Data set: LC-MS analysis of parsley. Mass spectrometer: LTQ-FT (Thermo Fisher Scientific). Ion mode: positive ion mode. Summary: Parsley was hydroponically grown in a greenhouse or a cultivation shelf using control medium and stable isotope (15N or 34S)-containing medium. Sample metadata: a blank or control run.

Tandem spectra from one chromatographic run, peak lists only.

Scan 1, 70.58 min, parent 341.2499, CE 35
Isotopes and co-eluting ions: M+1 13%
- Vs 70-100%: 323.2255
- W 0-10%: 109.1034, 121.1162, 135.0565, 146.9502, 149.1537, 161.0716, 189.0146, 203.0858, 217.1377, 231.1760, 245.2248, 247.2518, 298.9860, 299.7237, 305.3500, 312.2656, 341.2493

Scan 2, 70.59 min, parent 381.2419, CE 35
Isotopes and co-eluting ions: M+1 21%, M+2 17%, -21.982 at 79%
- Vs 70-100%: 363.1495
- W 0-10%: 189.2390, 235.2194, 243.2401, 251.0962, 279.3148, 287.3085, 297.1447, 307.2360, 321.3865, 323.2620, 334.8844, 339.9565, 352.9953, 358.1677, 363.9714, 372.0278, 372.7170

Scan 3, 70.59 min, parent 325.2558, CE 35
- Vs 70-100%: 269.2320
- M 10-30%: 268.1941, 307.2125
- W 0-10%: 95.1133, 149.0930, 151.1281, 171.1625, 181.1042, 185.1457, 197.1878, 212.2256, 213.2271, 223.0074, 225.1545, 267.1353, 279.0807, 283.8811, 297.0956

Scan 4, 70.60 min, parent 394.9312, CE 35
- Vs 70-100%: 377.2914
- W 0-10%: 122.9510, 211.0421, 222.1063, 223.0573, 232.9453, 267.3050, 279.2300, 293.2915, 295.1163, 300.7922, 317.2925, 336.4067, 337.2978, 363.1523, 386.3384

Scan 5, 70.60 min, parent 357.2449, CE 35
- Vs 70-100%: 339.3371
- W 0-10%: 121.1447, 149.1109, 161.0362, 186.9422, 202.1640, 209.0887, 245.1666, 263.1827, 290.9624, 299.2642, 310.8756, 316.2777, 321.2679, 326.2806, 328.3115, 334.2967, 341.4160

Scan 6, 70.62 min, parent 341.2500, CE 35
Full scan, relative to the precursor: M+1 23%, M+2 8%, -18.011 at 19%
- Vs 70-100%: 323.2564
- W 0-10%: 109.1219, 120.9864, 123.1540, 135.1214, 146.9361, 149.1534, 161.0384, 163.1427, 169.0996, 173.1363, 203.1354, 217.1143, 231.1585, 245.1202, 247.3038, 298.9866, 305.3543

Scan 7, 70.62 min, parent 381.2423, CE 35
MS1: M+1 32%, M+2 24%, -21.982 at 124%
- Vs 70-100%: 363.3156
- W 0-10%: 181.0803, 209.0319, 223.2263, 251.1829, 291.0902, 293.2872, 321.2453, 323.1795, 324.9627, 335.0075, 337.0982, 339.0522, 339.6974, 349.2986, 362.2398, 371.3731, 372.3564

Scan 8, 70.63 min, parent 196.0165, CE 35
- Vs 70-100%: 138.0074, 154.9370
- M 10-30%: 139.0710, 177.1031, 178.1333
- W 0-10%: 88.9648, 109.1186, 132.9330, 140.0781, 149.1920, 151.1636, 151.9831, 153.1702, 162.7937, 166.1427, 166.9861, 168.1578, 172.8399

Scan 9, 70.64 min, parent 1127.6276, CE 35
- Vs 70-100%: 1004.9741
- S 30-70%: 1086.9847, 1119.1727
- M 10-30%: 910.4257, 1035.5077, 1080.9004, 1108.7958

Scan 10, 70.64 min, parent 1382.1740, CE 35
- Vs 70-100%: 1339.3302

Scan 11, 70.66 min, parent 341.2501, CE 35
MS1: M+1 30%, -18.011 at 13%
- Vs 70-100%: 323.2332
- W 0-10%: 106.9997, 108.9922, 121.1262, 123.1305, 135.1075, 142.9232, 147.0765, 149.0206, 161.0194, 174.9402, 217.1645, 231.1106, 245.2308, 299.1991, 305.2633

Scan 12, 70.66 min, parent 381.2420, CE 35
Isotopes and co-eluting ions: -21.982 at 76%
- Vs 70-100%: 363.2586
- W 0-10%: 159.9900, 249.1122, 258.9857, 287.3214, 309.2263, 311.2324, 320.3643, 323.1993, 327.0028, 335.0499, 341.0067, 343.9943, 345.2309, 352.3785, 360.8434, 362.2648, 369.2986

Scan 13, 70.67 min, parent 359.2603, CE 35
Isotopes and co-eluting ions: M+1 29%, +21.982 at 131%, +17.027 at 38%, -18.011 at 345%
- Vs 70-100%: 341.3384
- W 0-10%: 135.1628, 165.1339, 202.2570, 221.1680, 247.2757, 265.1874, 275.1109, 282.9669, 313.3350, 315.2151, 316.0537, 317.2692, 318.0803, 322.6838, 331.2766, 332.1827, 337.7324

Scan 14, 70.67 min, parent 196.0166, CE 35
- Vs 70-100%: 138.0959, 154.8666
- M 10-30%: 139.1192, 177.1181, 184.1923
- W 0-10%: 89.0727, 109.9529, 121.1282, 149.0951, 151.0981, 151.8474, 153.0961, 167.0631, 167.8586, 173.0479, 178.0979, 181.1299, 186.9538

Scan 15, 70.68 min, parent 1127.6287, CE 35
- Vs 70-100%: 940.0090, 1109.0743, 1109.9795
- S 30-70%: 827.2859, 1026.1040, 1083.7870, 1091.7211, 1113.7278
- M 10-30%: 933.7981

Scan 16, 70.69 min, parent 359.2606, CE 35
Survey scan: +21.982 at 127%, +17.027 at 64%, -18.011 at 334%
- Vs 70-100%: 341.3243
- W 0-10%: 120.9774, 122.9130, 140.9578, 202.0742, 251.2664, 253.0469, 265.1882, 275.0150, 281.1761, 296.3235, 300.8921, 313.3275, 315.3686, 317.9274, 323.2805, 330.7995, 349.8417

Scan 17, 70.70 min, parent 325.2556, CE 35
- Vs 70-100%: 269.2524
- S 30-70%: 268.1811
- M 10-30%: 307.2490
- W 0-10%: 95.1276, 108.9147, 122.9987, 143.0421, 157.0775, 168.8888, 184.9615, 197.1234, 213.0806, 247.2780, 265.2816, 267.1046, 283.2262, 289.1899, 309.3440

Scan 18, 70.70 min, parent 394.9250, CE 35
- Vs 70-100%: 377.3791
- W 0-10%: 241.1634, 266.2600, 276.9824, 301.3670, 307.2289, 323.3163, 335.0604, 337.2399, 339.1631, 341.4023, 359.2421, 367.4292, 372.1385

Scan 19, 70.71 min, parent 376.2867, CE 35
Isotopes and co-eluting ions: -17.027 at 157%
- Vs 70-100%: 358.1734, 359.1594
- S 30-70%: 334.9269, 341.3748
- M 10-30%: 165.8532, 207.0547, 243.2561, 256.9481, 313.0645, 332.7479, 334.1175, 340.1071, 355.7104, 366.7545
- W 0-10%: 109.0244, 130.9919, 277.1418, 293.2513

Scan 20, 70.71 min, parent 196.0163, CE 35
- Vs 70-100%: 138.0410, 154.8436
- M 10-30%: 139.0786, 177.0754, 178.1904
- W 0-10%: 89.0067, 97.0059, 110.0277, 133.0841, 135.1200, 136.1250, 149.1682, 150.9438, 153.8989, 160.9774, 173.0089, 180.0469, 183.2095

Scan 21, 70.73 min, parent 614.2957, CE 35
- Vs 70-100%: 596.1223
- S 30-70%: 597.1333
- M 10-30%: 412.3325, 444.0533, 467.6520, 473.3897, 519.2902, 533.5623, 539.6608, 557.3518, 567.7140, 572.5728, 578.2867, 599.3947, 603.3670
- W 0-10%: 226.2583, 330.3884, 605.3065

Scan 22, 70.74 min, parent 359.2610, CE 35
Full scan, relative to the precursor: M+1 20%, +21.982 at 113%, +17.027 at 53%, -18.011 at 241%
- Vs 70-100%: 341.2943
- M 10-30%: 323.2769
- W 0-10%: 202.0050, 245.2671, 246.2986, 247.1356, 251.2738, 265.2878, 273.2684, 275.9612, 299.3195, 313.0728, 316.8983, 317.8816, 330.6924, 337.7739, 338.8029, 347.9307

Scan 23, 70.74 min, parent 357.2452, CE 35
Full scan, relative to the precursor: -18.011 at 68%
- Vs 70-100%: 339.3777
- M 10-30%: 321.2901
- W 0-10%: 135.1405, 147.1674, 161.1987, 171.1288, 245.2544, 263.2825, 271.2748, 283.2889, 299.3388, 303.3535, 306.0778, 311.0486, 313.1271, 315.7317, 334.9381, 348.0245

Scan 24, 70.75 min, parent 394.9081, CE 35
- Vs 70-100%: 377.2715
- M 10-30%: 376.3593
- W 0-10%: 155.1075, 173.1069, 219.7852, 318.8798, 333.2869, 335.8797, 337.2937, 341.1729, 348.3946, 349.0269, 350.8976, 353.0662, 353.7737, 359.1092, 380.8246, 387.8492

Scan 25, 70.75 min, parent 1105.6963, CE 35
- Vs 70-100%: 844.3077
- S 30-70%: 816.6091, 1084.1421

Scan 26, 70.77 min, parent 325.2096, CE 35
- Vs 70-100%: 268.1496, 269.2346
- M 10-30%: 307.1479
- W 0-10%: 95.0271, 108.9287, 123.1593, 143.1561, 171.0129, 183.1814, 185.1270, 212.1543, 213.1542, 225.2749, 247.3079, 251.1981, 279.1635, 289.2445, 297.3280

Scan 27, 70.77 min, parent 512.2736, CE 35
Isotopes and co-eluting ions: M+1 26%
- Vs 70-100%: 494.2036
- M 10-30%: 183.0028, 244.9463, 282.0114, 349.3734, 371.9805, 409.1639, 427.2458, 431.4603, 441.5217, 449.2083, 456.0627, 503.3755
- W 0-10%: 279.3107, 412.1302, 423.3915, 468.9620, 470.7640

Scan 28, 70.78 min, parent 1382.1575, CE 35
- Vs 70-100%: 1338.3064

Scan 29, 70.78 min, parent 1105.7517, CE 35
- Vs 70-100%: 362.3542, 878.6753, 979.9893, 1001.1704
- S 30-70%: 757.5095, 866.3972, 981.9287, 991.1335, 1067.4695, 1087.8629
- M 10-30%: 775.1112, 830.1993, 1086.8347

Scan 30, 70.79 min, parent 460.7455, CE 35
- Vs 70-100%: 442.3044
- M 10-30%: 397.4405, 403.1619, 414.1273, 419.2719, 443.4623, 451.3927
- W 0-10%: 219.1184, 369.4162, 383.2831, 386.0481, 387.1989, 398.3389, 400.9138, 404.3773, 415.3173, 420.2749, 425.9980

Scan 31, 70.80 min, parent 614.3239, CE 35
- Vs 70-100%: 596.3649
- S 30-70%: 568.4957, 595.4669
- M 10-30%: 355.0543, 369.4130, 405.3681, 509.4354, 524.2863, 528.5157, 541.8870, 545.7103, 553.1514, 557.2413, 567.4461, 571.1718, 572.7917, 591.1808, 597.6435

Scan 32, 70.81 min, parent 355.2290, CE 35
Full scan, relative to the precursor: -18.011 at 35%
- Vs 70-100%: 337.3947
- M 10-30%: 313.9976
- W 0-10%: 157.0679, 207.0532, 212.9691, 225.1291, 227.2610, 243.1416, 261.2456, 267.0189, 295.2666, 297.1194, 301.1568, 308.8860, 313.3542, 319.2917, 330.9566, 331.9742

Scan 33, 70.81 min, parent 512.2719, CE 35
- Vs 70-100%: 494.4595
- S 30-70%: 495.4404
- M 10-30%: 233.2461, 237.2572, 287.0750, 327.1589, 328.3344, 352.1915, 370.2814, 392.4655, 404.3152, 409.4415, 449.0489, 455.1425, 470.9133, 480.8606, 492.8967, 493.6799

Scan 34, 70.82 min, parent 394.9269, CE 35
- Vs 70-100%: 377.2752
- W 0-10%: 157.8948, 181.1600, 223.2419, 283.2672, 285.3289, 319.2119, 333.7509, 335.1752, 341.3500, 342.4156, 349.8211, 350.8460, 358.0878, 359.3115, 362.9824, 367.4283, 386.6861

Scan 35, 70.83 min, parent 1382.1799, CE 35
- Vs 70-100%: 1363.8752

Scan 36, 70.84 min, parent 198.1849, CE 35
- Vs 70-100%: 82.9416, 96.9357
- S 30-70%: 69.0179, 78.9326, 80.8908, 93.0219, 95.0170, 100.0061, 107.0159, 113.9967, 121.0176
- M 10-30%: 67.0092, 85.9836, 111.0430, 125.1248, 127.9552, 135.0901, 156.9866

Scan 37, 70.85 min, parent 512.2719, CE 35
- Vs 70-100%: 466.3828, 494.5037
- S 30-70%: 241.2457, 279.6944, 282.2218, 310.2695, 315.2064, 411.3954, 427.5000, 449.4683, 493.4101, 497.0295
- M 10-30%: 383.7004, 452.4117, 471.2505, 481.1691, 482.3131, 483.7549

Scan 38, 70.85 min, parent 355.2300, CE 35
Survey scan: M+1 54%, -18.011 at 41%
- Vs 70-100%: 337.3001
- S 30-70%: 313.7822, 326.3851
- M 10-30%: 336.3371
- W 0-10%: 170.9694, 189.0863, 191.0485, 227.1498, 241.2135, 243.2224, 261.2416, 267.0964, 285.2751, 309.1360, 314.7605, 319.3487, 331.3915, 345.6814

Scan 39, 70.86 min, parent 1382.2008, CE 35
- Vs 70-100%: 1164.7327, 1339.1702

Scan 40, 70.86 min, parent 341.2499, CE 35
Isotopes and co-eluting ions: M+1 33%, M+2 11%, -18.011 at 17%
- Vs 70-100%: 324.2726
- S 30-70%: 323.2957
- W 0-10%: 109.0627, 121.0999, 122.9895, 135.1562, 147.0056, 149.1139, 161.1379, 163.1852, 174.8907, 217.0772, 247.2953, 296.1783, 300.2728, 301.0764, 313.7590, 324.9412

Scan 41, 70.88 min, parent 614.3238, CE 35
- Vs 70-100%: 596.0776
- S 30-70%: 597.0262, 604.6557
- M 10-30%: 268.9025, 518.0733, 527.5749, 539.6710, 541.4583, 556.4338, 563.3384, 568.3057, 584.6541, 594.2325
- W 0-10%: 372.2812, 407.4415, 499.5391, 529.3256, 578.5443

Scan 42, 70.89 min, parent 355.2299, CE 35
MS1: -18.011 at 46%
- Vs 70-100%: 337.2610
- M 10-30%: 313.9802
- W 0-10%: 131.0651, 170.9671, 183.2170, 197.0206, 199.2237, 243.2486, 267.0893, 297.2717, 309.2300, 313.3385, 319.2768, 327.4056, 328.0060, 331.1096, 331.8506, 346.6510

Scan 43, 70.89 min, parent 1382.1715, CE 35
- Vs 70-100%: 1122.8478
- S 30-70%: 1269.9097, 1299.1561

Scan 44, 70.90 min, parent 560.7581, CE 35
- Vs 70-100%: 542.2697, 543.1942
- S 30-70%: 503.3781, 514.5308, 524.6619
- M 10-30%: 303.2572, 342.3063, 365.3065, 452.2849, 453.4991, 501.4106, 513.9277, 517.3540, 518.7734, 539.5091
- W 0-10%: 369.1577, 460.3611, 486.6611

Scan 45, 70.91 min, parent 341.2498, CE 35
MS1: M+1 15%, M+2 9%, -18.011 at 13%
- Vs 70-100%: 325.3130
- W 0-10%: 135.0891, 247.1714, 249.2407, 307.3616

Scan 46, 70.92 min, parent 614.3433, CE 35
- Vs 70-100%: 568.0289, 578.3229, 595.8828, 596.7121
- S 30-70%: 388.3615, 464.7164, 568.8671, 572.4118, 584.6992, 591.2110, 605.3652
- M 10-30%: 453.0699, 540.4698, 553.2575, 559.4279, 576.1445, 579.2255, 606.0546

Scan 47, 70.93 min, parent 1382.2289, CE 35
- Vs 70-100%: 1282.7085, 1336.2988, 1345.7983, 1349.3784
- S 30-70%: 1057.6475, 1086.8236, 1257.3647, 1294.2826, 1337.3098

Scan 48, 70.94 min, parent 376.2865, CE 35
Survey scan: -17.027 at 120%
- Vs 70-100%: 255.2929
- S 30-70%: 358.1946, 359.2163
- M 10-30%: 334.2250, 335.0497, 340.3920, 341.3884, 352.7534, 357.2858, 367.3028
- W 0-10%: 151.1134, 176.1061, 224.2123, 228.2107, 241.2132, 264.3019, 353.7050, 361.1396

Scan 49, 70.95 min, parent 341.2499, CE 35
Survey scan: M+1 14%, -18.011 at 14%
- Vs 70-100%: 325.2915
- W 0-10%: 247.2241, 307.2751

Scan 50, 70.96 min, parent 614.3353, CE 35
- Vs 70-100%: 596.0122
- M 10-30%: 237.0848, 273.1539, 362.0142, 367.1946, 413.7281, 425.2178, 551.8620, 567.6614, 596.8072, 603.9036
- W 0-10%: 353.3129, 415.3942, 439.4679, 475.6993, 538.1851, 568.4887, 608.0435

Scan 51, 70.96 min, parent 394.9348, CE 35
- Vs 70-100%: 377.3731
- W 0-10%: 134.8772, 161.2004, 181.2091, 223.2156, 233.0133, 235.1614, 273.0760, 295.0585, 307.0280, 318.2991, 337.4031, 339.3855, 340.3055, 349.1769, 372.0894, 376.2440, 380.3925

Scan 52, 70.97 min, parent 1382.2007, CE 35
- Vs 70-100%: 1336.1650
- M 10-30%: 1272.0281

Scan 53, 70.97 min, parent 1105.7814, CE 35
- Vs 70-100%: 775.1968, 999.7654
- S 30-70%: 915.9031, 1087.3379, 1088.1428
- M 10-30%: 1043.8541

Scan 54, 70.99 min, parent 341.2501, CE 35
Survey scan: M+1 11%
- Vs 70-100%: 325.1474
- W 0-10%: 247.2078, 269.1671, 302.0060, 307.2424

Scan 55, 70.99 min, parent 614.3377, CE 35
- Vs 70-100%: 595.0032, 596.2251
- S 30-70%: 568.3021, 570.4081, 591.2658, 596.8615, 600.2752, 611.4321
- M 10-30%: 227.0221, 263.1805, 382.2080, 425.3770, 444.0807, 464.4075, 520.3657, 569.2947, 581.6749, 597.5051

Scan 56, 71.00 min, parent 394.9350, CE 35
- Vs 70-100%: 377.3065
- W 0-10%: 243.2540, 257.0762, 265.2031, 268.7889, 281.2322, 295.3301, 301.2135, 317.2499, 319.2482, 321.3848, 323.3397, 337.2349, 338.8839, 348.3354, 351.3141, 374.2719, 385.3427

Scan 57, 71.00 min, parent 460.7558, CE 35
- Vs 70-100%: 442.3178
- S 30-70%: 397.4692, 414.1887, 419.2104, 443.2793
- M 10-30%: 271.2310, 273.2412, 285.1838, 333.0809, 363.1829, 379.8744, 389.4761, 403.7276, 406.2548, 424.7174, 425.4120, 440.7494
- W 0-10%: 415.2414

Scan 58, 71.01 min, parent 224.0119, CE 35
- Vs 70-100%: 182.9698
- M 10-30%: 207.1509, 208.1653
- W 0-10%: 105.0300, 146.9958, 148.0215, 152.0818, 153.0799, 164.9391, 179.1282, 180.0645, 187.1648, 196.1670, 201.0096, 205.1120, 206.1592, 208.9770, 209.9908

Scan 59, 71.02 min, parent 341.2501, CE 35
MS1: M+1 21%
- Vs 70-100%: 323.2321
- W 0-10%: 109.1397, 121.0220, 123.1549, 135.1254, 146.9683, 149.0493, 161.0842, 175.0966, 203.2043, 217.0970, 231.1251, 241.1210, 245.1901, 247.2683, 267.2806, 299.3171, 305.2957

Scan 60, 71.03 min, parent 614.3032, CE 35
- Vs 70-100%: 596.1503
- S 30-70%: 597.5040
- M 10-30%: 250.9293, 361.2035, 429.8625, 525.1693, 530.6732, 533.6196, 550.5806, 567.7864, 581.6360, 582.3781, 585.4582, 589.4649, 595.2811
- W 0-10%: 441.1450, 467.4293, 509.3799

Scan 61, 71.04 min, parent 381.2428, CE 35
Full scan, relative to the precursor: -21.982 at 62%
- Vs 70-100%: 363.4032
- M 10-30%: 362.7721
- W 0-10%: 163.9889, 206.2137, 209.1427, 240.7744, 251.2675, 253.1937, 293.1989, 295.0182, 309.3231, 320.7523, 323.2885, 324.1244, 325.7807, 335.0969, 340.1163, 345.4293

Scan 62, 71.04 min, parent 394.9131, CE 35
- Vs 70-100%: 377.2728
- W 0-10%: 140.8711, 237.2710, 267.1693, 281.2558, 300.1442, 301.1967, 319.1154, 333.1189, 335.1383, 341.2180, 348.2462, 349.3859, 353.2909, 358.9416, 364.8592, 377.8748, 385.4121

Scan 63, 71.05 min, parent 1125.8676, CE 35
- Vs 70-100%: 1087.9971, 1088.6134
- M 10-30%: 992.4905, 1072.5400, 1079.6191, 1107.2268
- W 0-10%: 994.2211

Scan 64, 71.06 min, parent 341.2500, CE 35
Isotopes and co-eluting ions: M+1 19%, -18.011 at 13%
- Vs 70-100%: 323.2613
- W 0-10%: 109.0871, 120.9859, 135.0504, 147.1019, 149.1427, 161.1107, 217.1196, 247.2735, 255.2078, 299.2377, 305.2969

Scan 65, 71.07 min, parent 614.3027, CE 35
- Vs 70-100%: 596.4146
- S 30-70%: 540.6738, 568.1088, 595.5035
- M 10-30%: 264.7458, 385.2903, 472.1507, 524.8572, 535.6009, 553.3170, 554.3878, 567.1401, 568.8165, 572.5455, 573.9582, 582.0496, 591.8866, 597.3898

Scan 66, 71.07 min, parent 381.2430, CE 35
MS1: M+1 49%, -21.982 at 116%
- Vs 70-100%: 363.2326
- W 0-10%: 156.0116, 223.0231, 237.1631, 265.1802, 277.2263, 297.1228, 304.7517, 307.1458, 321.2230, 322.3182, 323.2739, 324.9941, 335.2195, 336.3594, 338.7787, 364.3483, 378.7417

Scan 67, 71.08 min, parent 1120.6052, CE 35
- Vs 70-100%: 1102.1802
- S 30-70%: 889.9941, 990.2529, 1030.4128
- M 10-30%: 1009.4908, 1033.8973, 1038.8191

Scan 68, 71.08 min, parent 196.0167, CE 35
- Vs 70-100%: 138.0563, 154.9163
- M 10-30%: 177.2142
- W 0-10%: 110.0891, 112.8795, 124.1200, 132.9475, 137.1689, 138.9962, 149.0679, 150.1200, 151.1060, 151.9588, 159.1371, 163.0209, 167.9634, 178.1890, 179.1667

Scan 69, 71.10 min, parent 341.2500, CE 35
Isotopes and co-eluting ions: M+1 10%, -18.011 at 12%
- Vs 70-100%: 323.2265
- W 0-10%: 109.0839, 120.9932, 123.1315, 135.1068, 147.0322, 149.1465, 161.0663, 175.1010, 231.1876, 247.3134, 299.1658, 305.3540

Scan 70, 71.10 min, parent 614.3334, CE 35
- Vs 70-100%: 595.5720, 596.4787
- S 30-70%: 470.1002, 555.3643, 560.5204, 597.2991
- M 10-30%: 253.9182, 291.1091, 315.1364, 341.2105, 357.2986, 419.2038, 427.1782, 464.3645, 497.4168, 503.1533, 567.5623, 570.8060

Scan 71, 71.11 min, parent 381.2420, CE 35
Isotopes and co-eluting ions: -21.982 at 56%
- Vs 70-100%: 363.1704
- W 0-10%: 136.9763, 191.1147, 222.9656, 281.3239, 287.2379, 293.3378, 312.0055, 319.3088, 321.1234, 323.2778, 335.1723, 339.1192, 339.8980, 345.3238, 351.0909, 355.6884, 368.8891

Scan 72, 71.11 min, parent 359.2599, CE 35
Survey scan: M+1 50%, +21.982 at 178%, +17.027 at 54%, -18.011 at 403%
- Vs 70-100%: 341.3240
- M 10-30%: 323.3146
- W 0-10%: 167.2013, 199.2514, 202.2071, 243.0381, 265.1985, 267.2428, 276.0413, 287.2919, 296.2689, 312.7596, 315.7437, 316.9111, 317.9739, 338.8090, 348.0517, 350.2090

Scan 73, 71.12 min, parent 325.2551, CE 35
- Vs 70-100%: 269.2482
- M 10-30%: 268.1694, 307.2596
- W 0-10%: 109.1072, 123.1485, 143.1202, 183.1550, 185.0618, 197.0889, 212.1476, 213.1254, 237.1044, 249.2464, 267.2819, 279.1104, 281.3294, 284.0383, 289.3126

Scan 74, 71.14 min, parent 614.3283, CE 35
- Vs 70-100%: 595.2501, 596.3593
- S 30-70%: 510.4868
- M 10-30%: 179.2097, 333.3732, 342.1614, 397.2571, 409.2990, 418.3321, 447.2706, 542.3068, 559.3487, 562.7867, 569.3859, 576.9611, 590.7813, 591.7237, 603.6649
